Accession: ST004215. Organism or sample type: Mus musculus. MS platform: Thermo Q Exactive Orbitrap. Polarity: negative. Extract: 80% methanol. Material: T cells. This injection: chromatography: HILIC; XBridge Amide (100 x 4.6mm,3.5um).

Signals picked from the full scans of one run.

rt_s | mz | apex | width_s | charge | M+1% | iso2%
845 | 281.4801 | 2.2e5 | 17 | 2 | 33 | -
845 | 240.4848 | 1.8e5 | 14 | - | - | -
845 | 89.0151 | 1.0e5 | 29 | - | - | -
845 | 99.0199 | 5.5e4 | 451 | - | - | -
845 | 519.9328 | 4.0e4 | 15 | - | - | -
847 | 89.0019 | 2.2e5 | 29 | - | - | -
847 | 77.0157 | 3.8e4 | 36 | - | - | -
847 | 563.9687 | 3.4e4 | 36 | - | - | -
847 | 525.9406 | 2.7e4 | 10 | - | - | -
847 | 173.1183 | 2.6e4 | 38 | - | - | -
849 | 130.0465 | 1.4e5 | 17 | - | - | -
849 | 141.0114 | 9.7e4 | 53 | - | - | -
849 | 130.1048 | 6.9e4 | 38 | - | - | -
849 | 130.0986 | 4.7e4 | 27 | - | - | -
849 | 181.0619 | 4.3e4 | 70 | - | - | -
849 | 170.0823 | 2.7e4 | 36 | - | - | -
849 | 189.0669 | 2.6e4 | 34 | - | - | -
849 | 178.0508 | 2.6e4 | 67 | - | - | -
850 | 89.0468 | 1.7e5 | 9 | - | - | -
850 | 156.9978 | 6.8e4 | 39 | - | - | -
852 | 127.0013 | 1.6e5 | 22 | - | - | -
852 | 141.0125 | 8.8e4 | 36 | - | - | -
852 | 129.0598 | 2.6e4 | 19 | - | - | -
854 | 197.0930 | 4.6e4 | 235 | - | - | -
854 | 129.0608 | 3.7e4 | 19 | - | - | -
854 | 167.0462 | 3.1e4 | 87 | - | - | -
854 | 124.0507 | 2.4e4 | 19 | - | - | -
856 | 130.0827 | 3.5e5 | 60 | - | - | -
856 | 227.1036 | 4.1e4 | 58 | - | - | -
857 | 120.0383 | 3.8e5 | 14 | - | - | -
857 | 115.9417 | 2.7e4 | 21 | - | - | -
859 | 116.0675 | 9.6e4 | 34 | - | - | -
859 | 130.0397 | 4.0e4 | 32 | - | - | -
859 | 76.0122 | 2.6e4 | 34 | - | - | -
861 | 129.0194 | 1.5e5 | 39 | - | - | -
861 | 92.9280 | 3.9e4 | 179 | - | - | -
861 | 90.0307 | 3.8e4 | 34 | - | - | -
861 | 211.1088 | 3.5e4 | 96 | - | - | -
862 | 130.0476 | 1.5e5 | 36 | - | - | -
862 | 187.0976 | 7.2e4 | 465 | - | - | -
862 | 603.9740 | 4.8e4 | 27 | - | - | -
862 | 136.8917 | 4.7e4 | 160 | - | - | -
862 | 116.0383 | 4.4e4 | 337 | - | - | -
862 | 132.0567 | 2.9e4 | 31 | - | - | -
862 | 175.0724 | 2.8e4 | 60 | - | - | -
864 | 89.0022 | 2.0e5 | 29 | - | - | -
864 | 131.0842 | 1.6e5 | 170 | - | - | -
864 | 134.8947 | 1.3e5 | 199 | - | - | -
864 | 543.9650 | 1.1e5 | 29 | - | - | -
864 | 302.4823 | 4.8e4 | 21 | - | - | -
864 | 203.0230 | 4.3e4 | 56 | - | - | -
864 | 202.0263 | 3.5e4 | 34 | - | - | -
864 | 152.0466 | 3.3e4 | 89 | - | - | -
864 | 131.0660 | 3.1e4 | 44 | - | - | -
864 | 200.1292 | 2.7e4 | 55 | - | - | -
864 | 129.0316 | 2.4e4 | 27 | - | - | -
866 | 442.0173 | 3.0e5 | 29 | 1 | 13 | -
866 | 301.4833 | 2.7e5 | 17 | 2 | 25 | -
866 | 271.4726 | 1.3e5 | 22 | 2 | 24 | -
866 | 114.0197 | 1.0e5 | 517 | - | - | -
866 | 130.0702 | 9.1e4 | 20 | - | - | -
866 | 559.9402 | 6.0e4 | 32 | - | - | -
866 | 173.1013 | 4.1e4 | 39 | - | - | -
866 | 96.9874 | 3.6e4 | 111 | - | - | -
866 | 141.0090 | 3.4e4 | 15 | - | - | -
866 | 128.0305 | 3.4e4 | 82 | - | - | -
866 | 293.1756 | 3.0e4 | 113 | - | - | -
866 | 581.9216 | 3.0e4 | 17 | - | - | -
866 | 124.0509 | 2.9e4 | 14 | - | - | -
866 | 220.9710 | 2.5e4 | 32 | - | - | -
868 | 99.0087 | 4.0e4 | 67 | - | - | -
868 | 118.0410 | 2.9e4 | 68 | - | - | -
868 | 119.0542 | 2.4e4 | 17 | - | - | -
869 | 89.1130 | 3.2e5 | 10 | - | - | -
869 | 130.2430 | 2.2e5 | 22 | - | - | -
869 | 89.0154 | 1.0e5 | 24 | - | - | -
869 | 116.2028 | 8.2e4 | 50 | - | - | -
869 | 141.0305 | 4.3e4 | 79 | - | - | -
869 | 130.0663 | 3.2e4 | 48 | - | - | -
869 | 402.9954 | 2.6e4 | 17 | - | - | -
869 | 128.1875 | 2.6e4 | 44 | - | - | -
871 | 89.0340 | 1.4e5 | 12 | - | - | -
871 | 116.0676 | 1.0e5 | 29 | - | - | -
871 | 260.4877 | 8.0e4 | 32 | - | - | -
871 | 141.0222 | 7.1e4 | 20 | - | - | -
871 | 206.0821 | 2.6e4 | 87 | - | - | -
873 | 131.0927 | 8.9e4 | 34 | - | - | -
873 | 187.1340 | 4.3e4 | 48 | - | - | -
873 | 131.0764 | 4.1e4 | 27 | - | - | -
873 | 116.0854 | 2.9e4 | 79 | - | - | -
874 | 89.0147 | 1.3e5 | 15 | - | - | -
874 | 130.0973 | 5.9e4 | 113 | - | - | -
874 | 119.0000 | 3.5e4 | 102 | - | - | -
876 | 130.0511 | 3.4e5 | 9 | - | - | -
876 | 127.0012 | 1.3e5 | 7 | - | - | -
876 | 90.0306 | 2.9e4 | 19 | - | - | -
876 | 116.0805 | 2.7e4 | 31 | - | - | -
878 | 131.0661 | 3.1e4 | 14 | - | - | -
878 | 180.0378 | 2.6e4 | 12 | - | - | -
878 | 180.0415 | 2.4e4 | 61 | - | - | -
879 | 141.0226 | 7.3e4 | 22 | - | - | -
879 | 195.1138 | 4.0e4 | 92 | - | - | -
883 | 130.0825 | 3.4e5 | 24 | - | - | -
883 | 76.0122 | 3.1e4 | 51 | - | - | -
883 | 115.9415 | 2.7e4 | 7 | - | - | -
885 | 89.1130 | 2.8e5 | 10 | - | - | -
885 | 89.0470 | 2.0e5 | 14 | - | - | -
885 | 89.0334 | 1.0e5 | 14 | - | - | -
885 | 187.1087 | 9.5e4 | 395 | - | - | -
885 | 170.0460 | 3.5e4 | 48 | - | - | -
885 | 116.0576 | 3.2e4 | 106 | - | - | -
885 | 157.0700 | 2.4e4 | 55 | - | - | -
886 | 238.9104 | 2.7e4 | 46 | - | - | -
888 | 130.1267 | 1.4e5 | 24 | - | - | -
888 | 116.0677 | 9.7e4 | 32 | - | - | -
888 | 119.0700 | 3.0e4 | 48 | - | - | -
888 | 141.0620 | 2.9e4 | 106 | - | - | -
888 | 158.0611 | 2.6e4 | 58 | - | - | -
888 | 161.0357 | 2.4e4 | 29 | - | - | -
890 | 164.0353 | 4.3e4 | 92 | - | - | -
890 | 115.0765 | 3.2e4 | 26 | - | - | -
890 | 208.0726 | 2.6e4 | 10 | - | - | -
890 | 276.9496 | 2.5e4 | 39 | - | - | -
891 | 241.2171 | 7.7e4 | 331 | - | - | -
891 | 228.1241 | 3.7e4 | 128 | - | - | -
891 | 123.0201 | 3.1e4 | 92 | - | - | -
893 | 257.1618 | 2.7e4 | 56 | - | - | -
895 | 89.0341 | 1.2e5 | 7 | - | - | -
895 | 224.1040 | 4.7e4 | 53 | - | - | -
895 | 99.0451 | 3.5e4 | 41 | - | - | -
895 | 131.0753 | 3.0e4 | 27 | - | - | -
895 | 138.0307 | 2.4e4 | 26 | - | - | -
897 | 89.0475 | 1.9e5 | 22 | - | - | -
897 | 116.0760 | 1.2e5 | 104 | - | - | -
897 | 116.0786 | 2.7e4 | 10 | - | - | -
898 | 137.0243 | 1.4e5 | 531 | - | - | -
898 | 156.9977 | 6.2e4 | 22 | - | - | -
898 | 150.0396 | 5.6e4 | 277 | - | - | -
898 | 130.0986 | 5.4e4 | 31 | - | - | -
898 | 128.0404 | 3.6e4 | 9 | - | - | -
898 | 119.0701 | 3.3e4 | 44 | - | - | -
898 | 60.0199 | 3.3e4 | 15 | - | - | -
898 | 130.0657 | 2.9e4 | 55 | - | - | -
898 | 198.1498 | 2.6e4 | 148 | - | - | -
900 | 71.0139 | 8.8e4 | 465 | - | - | -
900 | 110.0359 | 3.5e4 | 61 | - | - | -
900 | 173.0719 | 2.9e4 | 31 | - | - | -
900 | 265.0746 | 2.4e4 | 12 | - | - | -
903 | 129.9330 | 1.3e5 | 49 | - | - | -
903 | 118.8997 | 2.7e4 | 43 | - | - | -
903 | 135.0662 | 2.6e4 | 58 | - | - | -
905 | 130.0707 | 1.0e5 | 17 | - | - | -
905 | 173.0932 | 3.9e4 | 49 | - | - | -
905 | 90.0303 | 3.1e4 | 32 | - | - | -
905 | 131.0543 | 3.0e4 | 80 | - | - | -
905 | 118.0411 | 2.7e4 | 24 | - | - | -
905 | 152.0351 | 2.4e4 | 17 | - | - | -
905 | 89.0080 | 2.4e4 | 31 | - | - | -
907 | 89.0477 | 1.8e5 | 14 | - | - | -
907 | 89.0151 | 1.5e5 | 22 | - | - | -
907 | 116.0674 | 1.1e5 | 43 | - | - | -
907 | 253.2172 | 8.6e4 | 323 | - | - | -
907 | 140.0719 | 2.5e4 | 19 | - | - | -
908 | 132.0914 | 2.0e5 | 24 | - | - | -
908 | 130.1278 | 1.4e5 | 36 | - | - | -
908 | 127.0013 | 1.0e5 | 82 | - | - | -
908 | 119.0311 | 7.2e4 | 77 | - | - | -
908 | 129.0508 | 4.3e4 | 84 | - | - | -
908 | 116.1060 | 4.3e4 | 24 | - | - | -
908 | 112.0517 | 3.4e4 | 169 | - | - | -
908 | 72.9932 | 2.9e4 | 44 | - | - | -
908 | 213.0883 | 2.4e4 | 14 | - | - | -
908 | 214.0487 | 2.3e4 | 56 | - | - | -
910 | 130.0822 | 3.5e5 | 49 | - | - | -
910 | 116.0681 | 1.1e5 | 22 | - | - | -
910 | 147.0451 | 7.0e4 | 206 | - | - | -
910 | 130.0763 | 5.7e4 | 19 | - | - | -
910 | 131.0662 | 3.8e4 | 20 | - | - | -
910 | 118.0227 | 3.6e4 | 87 | - | - | -
910 | 142.0410 | 2.9e4 | 152 | - | - | -
910 | 156.9842 | 2.7e4 | 12 | - | - | -
912 | 100.9854 | 2.3e4 | 51 | - | - | -
914 | 103.0230 | 3.4e4 | 121 | - | - | -
915 | 89.0023 | 2.2e5 | 37 | - | - | -
915 | 119.0392 | 7.3e4 | 105 | - | - | -
915 | 130.1032 | 7.2e4 | 9 | - | - | -
915 | 131.0764 | 4.0e4 | 19 | - | - | -
915 | 141.1927 | 4.0e4 | 44 | - | - | -
915 | 119.0001 | 3.2e4 | 77 | - | - | -
917 | 88.9360 | 2.8e5 | 17 | - | - | -
917 | 89.0152 | 1.0e5 | 31 | - | - | -
917 | 119.0310 | 6.7e4 | 34 | - | - | -
917 | 228.0642 | 4.3e4 | 157 | - | - | -
917 | 179.0826 | 3.5e4 | 123 | - | - | -
917 | 180.0779 | 3.1e4 | 75 | - | - | -
917 | 119.0411 | 2.7e4 | 73 | - | - | -
917 | 130.9137 | 2.5e4 | 19 | - | - | -
919 | 129.0518 | 3.8e4 | 43 | - | - | -
919 | 85.0298 | 3.8e4 | 92 | - | - | -
919 | 140.9721 | 2.7e4 | 94 | - | - | -
